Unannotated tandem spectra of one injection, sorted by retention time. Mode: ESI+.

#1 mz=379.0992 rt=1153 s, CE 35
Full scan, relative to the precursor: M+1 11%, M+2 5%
[
[234.0401,5]
[247.0577,14]
[282.7119,7]
[305.2298,100]
[314.2446,11]
[318.0581,4]
[333.3564,4]
[360.2451,4]
[360.8813,12]
]

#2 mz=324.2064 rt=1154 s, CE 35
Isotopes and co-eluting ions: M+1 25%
[
[268.2021,100]
]

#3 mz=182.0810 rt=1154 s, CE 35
[
[136.0105,25]
[164.9323,100]
]

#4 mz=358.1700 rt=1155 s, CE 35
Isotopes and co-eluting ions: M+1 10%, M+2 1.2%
[
[271.9885,10]
[287.1558,6]
[289.2799,9]
[296.8162,18]
[306.9414,7]
[316.0967,7]
[324.2441,15]
[324.9244,91]
[337.1411,4]
[341.9091,20]
[342.8655,100]
]

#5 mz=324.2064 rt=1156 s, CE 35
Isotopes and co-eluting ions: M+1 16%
[
[268.1231,100]
]

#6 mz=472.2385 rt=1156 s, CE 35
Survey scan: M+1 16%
[
[264.0966,100]
[302.0495,59]
[360.3889,26]
[368.1659,34]
[381.2422,22]
[406.9585,50]
[408.9845,39]
[454.3142,41]
[455.0964,41]
]

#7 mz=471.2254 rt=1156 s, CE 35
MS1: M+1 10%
[
[277.1039,14]
[318.8179,13]
[359.3607,14]
[398.1551,25]
[425.1977,100]
]

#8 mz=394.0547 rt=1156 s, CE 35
[
[364.0800,100]
]

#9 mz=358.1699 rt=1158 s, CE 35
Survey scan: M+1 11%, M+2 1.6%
[
[114.9983,5]
[208.8682,12]
[258.8522,32]
[294.8930,100]
[340.0336,15]
[340.8654,63]
]

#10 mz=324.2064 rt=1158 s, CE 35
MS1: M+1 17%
[
[268.1229,100]
]

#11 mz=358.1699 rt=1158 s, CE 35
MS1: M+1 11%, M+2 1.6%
[
[163.1620,5]
[180.1847,4]
[271.1783,26]
[271.8640,10]
[294.3195,51]
[296.2931,10]
[296.9663,6]
[316.3442,10]
[324.2172,10]
[324.8607,100]
[341.3298,13]
[342.8059,99]
]

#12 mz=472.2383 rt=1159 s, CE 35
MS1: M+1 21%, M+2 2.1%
[
[264.0642,51]
[325.2762,48]
[368.0606,100]
[381.9735,38]
[405.8752,51]
[426.3771,86]
[427.2744,34]
[454.1848,34]
]

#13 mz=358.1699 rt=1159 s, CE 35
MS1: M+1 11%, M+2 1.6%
[
[258.9934,5]
[259.7679,24]
[269.1068,6]
[277.0833,6]
[292.7311,23]
[294.9419,31]
[296.0253,100]
[298.8420,5]
[313.0703,85]
[314.8358,12]
]

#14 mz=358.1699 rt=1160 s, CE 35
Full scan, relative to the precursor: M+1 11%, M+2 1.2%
[
[114.9812,6]
[208.9131,10]
[258.8491,33]
[295.0821,100]
[339.9220,9]
[340.8017,62]
]

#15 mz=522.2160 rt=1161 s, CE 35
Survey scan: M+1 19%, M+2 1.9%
[
[165.1996,13]
[166.1190,5]
[182.0093,100]
[183.0739,64]
[345.0626,8]
[390.8956,6]
[394.0892,27]
]

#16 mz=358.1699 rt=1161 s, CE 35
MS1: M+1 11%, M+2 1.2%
[
[144.9893,5]
[250.2968,6]
[271.1696,6]
[272.0984,4]
[276.8071,11]
[288.9536,13]
[294.1911,35]
[294.8783,5]
[295.9564,15]
[297.0835,6]
[313.9365,9]
[316.1522,9]
[324.2433,8]
[324.9413,83]
[337.2475,6]
[341.7592,32]
[342.8769,100]
]

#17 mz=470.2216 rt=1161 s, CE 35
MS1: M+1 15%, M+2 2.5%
[
[264.0399,100]
[294.9146,63]
[358.7383,64]
[383.9927,50]
[387.2453,56]
[454.5219,81]
[455.3487,69]
]

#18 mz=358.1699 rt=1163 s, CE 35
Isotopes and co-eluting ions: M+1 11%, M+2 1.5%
[
[114.8945,5]
[208.8203,8]
[258.7593,26]
[294.8978,100]
[340.8083,62]
]

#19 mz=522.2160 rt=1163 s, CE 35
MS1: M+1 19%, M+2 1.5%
[
[165.0926,22]
[165.9668,16]
[182.0320,100]
[183.0708,86]
[315.2576,5]
[345.1549,9]
[363.9965,6]
[390.9214,9]
[394.0567,29]
]

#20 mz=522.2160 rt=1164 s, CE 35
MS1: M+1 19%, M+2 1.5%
[
[165.0148,20]
[182.0663,100]
[183.0149,5]
[395.1276,21]
]

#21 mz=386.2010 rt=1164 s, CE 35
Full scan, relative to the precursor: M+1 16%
[
[178.1593,24]
[215.2122,10]
[252.8003,23]
[258.8178,26]
[295.0126,100]
[366.0694,26]
[368.1233,60]
[369.0470,23]
[370.9463,29]
]

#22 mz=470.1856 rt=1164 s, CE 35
[
[294.4460,89]
[314.1371,100]
]

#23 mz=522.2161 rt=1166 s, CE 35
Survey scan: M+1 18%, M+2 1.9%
[
[165.0555,15]
[166.0553,12]
[182.0276,100]
[183.0672,59]
[345.0059,7]
[353.2563,6]
[390.9576,9]
[393.9263,31]
]

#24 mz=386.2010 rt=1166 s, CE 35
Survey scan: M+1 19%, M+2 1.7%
[
[208.9944,22]
[243.0391,18]
[295.0335,100]
[353.3739,24]
[368.0849,22]
[368.7130,16]
]

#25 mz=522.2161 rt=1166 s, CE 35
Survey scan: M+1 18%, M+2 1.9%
[
[165.0233,16]
[182.0481,100]
[183.1608,8]
[395.1830,20]
]

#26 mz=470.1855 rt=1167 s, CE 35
[
[262.1242,64]
[304.1165,100]
[379.9409,72]
[381.9614,71]
[395.0010,71]
[395.9713,85]
[410.3275,71]
]

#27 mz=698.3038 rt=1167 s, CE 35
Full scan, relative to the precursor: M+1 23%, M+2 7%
[
[278.1377,44]
[471.4070,100]
[511.7231,60]
[535.9789,49]
[680.1322,54]
]

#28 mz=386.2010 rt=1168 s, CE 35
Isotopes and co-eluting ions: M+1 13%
[
[177.8346,15]
[258.7278,100]
[273.1014,26]
[295.2994,48]
[298.1104,19]
[324.4030,50]
[341.0925,21]
[341.8353,13]
[360.1479,13]
[368.1634,22]
]

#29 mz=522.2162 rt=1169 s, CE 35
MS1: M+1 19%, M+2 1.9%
[
[165.0089,12]
[181.9964,100]
[182.9216,6]
[395.0979,22]
]

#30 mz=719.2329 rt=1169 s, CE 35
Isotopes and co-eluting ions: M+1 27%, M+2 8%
[
[557.2314,100]
]

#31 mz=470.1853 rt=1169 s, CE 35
[
[323.1938,92]
[338.1331,100]
[410.4205,92]
]

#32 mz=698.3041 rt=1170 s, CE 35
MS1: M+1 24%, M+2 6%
[
[490.0895,91]
[563.6783,100]
[569.3995,94]
]

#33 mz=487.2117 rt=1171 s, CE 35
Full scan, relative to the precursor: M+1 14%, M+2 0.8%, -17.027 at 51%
[
[397.0288,100]
[399.0533,29]
[440.8006,50]
[443.3798,26]
]

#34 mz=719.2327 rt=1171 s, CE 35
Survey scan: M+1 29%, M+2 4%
[
[396.2745,82]
[511.1946,82]
[526.8981,100]
[587.1223,59]
[700.7078,41]
]

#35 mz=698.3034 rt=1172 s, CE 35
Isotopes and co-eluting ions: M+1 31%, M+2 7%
[
[559.0579,42]
[611.6592,100]
]

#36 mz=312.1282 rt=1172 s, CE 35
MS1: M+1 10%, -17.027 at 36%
[
[129.9148,8]
[146.9437,7]
[164.9943,7]
[182.9835,100]
[270.9996,13]
]

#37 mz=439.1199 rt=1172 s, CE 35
[
[368.0157,12]
[395.2425,100]
[396.2836,12]
[423.3282,17]
]

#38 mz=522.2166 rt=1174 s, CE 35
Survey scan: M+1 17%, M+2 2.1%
[
[165.0618,18]
[181.9970,100]
]

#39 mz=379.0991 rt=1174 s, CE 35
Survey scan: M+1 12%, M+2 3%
[
[129.1284,30]
[183.1018,11]
[200.9022,10]
[247.0586,40]
[288.9402,8]
[305.2994,100]
[316.9628,7]
[322.8774,7]
[333.1838,27]
[334.0490,7]
[337.8660,11]
[360.4210,9]
[361.3101,78]
[369.3665,6]
]

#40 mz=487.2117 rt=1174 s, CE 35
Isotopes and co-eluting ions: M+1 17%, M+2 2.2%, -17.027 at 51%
[
[147.1461,45]
[316.2230,49]
[396.9930,100]
[440.9915,33]
]

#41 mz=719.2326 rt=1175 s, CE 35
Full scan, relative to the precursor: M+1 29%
[
[529.3725,40]
[547.8040,100]
[654.2026,68]
]

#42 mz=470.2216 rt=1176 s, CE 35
[
[304.8698,94]
[377.2260,53]
[423.8545,82]
[437.9348,100]
]

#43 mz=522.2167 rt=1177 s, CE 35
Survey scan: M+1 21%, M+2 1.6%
[
[165.0409,13]
[182.0441,100]
]

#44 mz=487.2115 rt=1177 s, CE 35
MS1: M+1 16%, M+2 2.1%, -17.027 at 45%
[
[316.0818,71]
[360.2095,68]
[378.9140,52]
[395.9809,32]
[397.1283,100]
[424.2933,55]
]

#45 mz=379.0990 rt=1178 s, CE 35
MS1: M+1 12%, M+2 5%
[
[277.1333,12]
[280.7634,11]
[287.1081,10]
[289.1920,33]
[305.2737,94]
[316.9829,8]
[333.0957,8]
[335.1729,15]
[337.6537,5]
[361.1236,100]
]

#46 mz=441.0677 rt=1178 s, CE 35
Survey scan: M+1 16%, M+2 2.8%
[
[341.2318,33]
[352.0636,42]
[360.2365,37]
[376.8513,39]
[395.0136,100]
[422.2556,33]
]

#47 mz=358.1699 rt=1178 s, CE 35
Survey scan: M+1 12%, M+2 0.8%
[
[260.1583,6]
[295.9792,100]
[313.0828,96]
[324.3360,5]
[342.3437,9]
]

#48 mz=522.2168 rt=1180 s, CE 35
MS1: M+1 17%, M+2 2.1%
[
[165.0061,20]
[181.9741,100]
[342.7510,6]
]

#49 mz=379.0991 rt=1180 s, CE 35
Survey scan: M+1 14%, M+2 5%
[
[128.9541,12]
[136.0796,8]
[151.0383,6]
[240.8958,6]
[247.1928,13]
[248.9412,6]
[297.2409,6]
[305.2210,100]
[305.8383,8]
[306.9780,7]
[333.2773,16]
[335.1701,5]
[343.4045,11]
[361.1280,50]
]

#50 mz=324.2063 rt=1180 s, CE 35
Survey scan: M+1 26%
[
[212.0882,4]
[268.1365,100]
]

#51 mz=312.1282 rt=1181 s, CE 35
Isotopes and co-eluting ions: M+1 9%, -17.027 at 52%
[
[129.9973,7]
[147.0211,6]
[165.0054,7]
[182.9580,100]
[271.0265,11]
]

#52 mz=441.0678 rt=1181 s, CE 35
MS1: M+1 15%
[
[314.2634,90]
[368.0163,40]
[395.0480,100]
[399.9157,70]
]

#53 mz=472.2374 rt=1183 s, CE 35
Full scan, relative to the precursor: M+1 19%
[
[258.9931,66]
[264.1815,100]
[264.9603,55]
[295.2661,52]
[367.7439,62]
[400.0121,87]
[430.2372,45]
]

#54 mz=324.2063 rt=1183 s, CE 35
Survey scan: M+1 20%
[
[268.1308,100]
]

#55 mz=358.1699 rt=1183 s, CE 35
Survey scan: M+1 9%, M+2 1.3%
[
[162.9161,4]
[271.2098,5]
[288.9101,13]
[293.2201,5]
[294.1377,14]
[295.9994,4]
[324.1347,23]
[324.9979,100]
[342.2385,34]
[343.0170,72]
]

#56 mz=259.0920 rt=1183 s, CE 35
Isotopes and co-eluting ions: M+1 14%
[
[129.9282,100]
]

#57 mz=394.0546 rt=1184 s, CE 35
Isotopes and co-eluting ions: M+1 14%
[
[318.1497,5]
[364.0930,100]
]

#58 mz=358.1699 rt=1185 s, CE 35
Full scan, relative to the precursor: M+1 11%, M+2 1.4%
[
[114.9781,5]
[208.8223,15]
[258.1060,7]
[258.9003,32]
[294.2535,24]
[295.0432,100]
[339.1613,4]
[340.2378,18]
[340.8829,68]
]

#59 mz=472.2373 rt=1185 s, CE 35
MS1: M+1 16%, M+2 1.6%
[
[264.1764,100]
[295.0806,27]
[339.6569,56]
[343.3902,32]
[350.1784,29]
[408.7723,33]
[425.7953,36]
[430.4747,29]
[454.3355,60]
]

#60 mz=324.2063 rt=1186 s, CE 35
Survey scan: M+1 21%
[
[268.2349,100]
]

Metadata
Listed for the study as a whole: Petroselinum crispum, blank sample
Acquired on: LTQ-FT (Thermo Fisher Scientific)
Sample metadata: tissue: root; cultivar: Paramount; organism: Petroselinum crispum; treatment: cultivation shelf grown
Title: LC-MS analysis of parsley
